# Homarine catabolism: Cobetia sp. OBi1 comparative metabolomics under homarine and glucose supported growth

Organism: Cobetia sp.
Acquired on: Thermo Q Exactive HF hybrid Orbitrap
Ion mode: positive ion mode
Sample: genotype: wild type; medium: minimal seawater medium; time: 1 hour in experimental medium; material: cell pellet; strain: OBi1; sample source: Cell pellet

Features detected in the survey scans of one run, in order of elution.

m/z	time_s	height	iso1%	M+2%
124.087	290	7.9e4	-	-
144.081	290	7.4e4	-	-
347.150	290	4.1e4	-	-
241.008	290	2.8e4	-	-
302.305	290	2.5e4	-	-
488.991	290	1.8e4	-	-
354.940	290	1.7e4	-	-
158.044	290	1.7e4	-	-
310.044	290	1.6e4	-	-
150.027	290	1.5e4	-	-
291.272	290	1.5e4	-	-
359.966	290	1.4e4	-	-
157.170	290	1.2e4	-	-
364.233	290	1.2e4	-	-
444.867	290	1.0e4	-	-
438.379	290	9.9e3	-	-
82.066	290	9.8e3	-	-
95.024	291	9.3e4	-	-
521.097	291	7.2e4	-	-
436.085	291	3.4e4	-	-
653.139	291	2.2e4	-	-
360.180	291	1.6e4	-	-
140.011	291	1.4e4	-	-
704.523	291	1.2e4	-	-
428.276	291	9.8e3	-	-
413.987	292	4.3e4	-	-
133.064	292	2.8e4	-	-
126.066	292	2.3e4	-	-
154.086	292	1.5e4	-	-
133.105	292	1.4e4	-	-
123.100	292	1.1e4	-	-
101.108	292	1.1e4	-	-
199.049	292	9.6e3	-	-
162.009	293	4.7e4	-	-
135.944	293	1.8e4	-	-
262.238	293	1.6e4	-	-
148.112	293	1.5e4	-	-
482.405	293	1.3e4	-	-
90.055	293	9.4e3	-	-
210.050	294	4.3e4	-	-
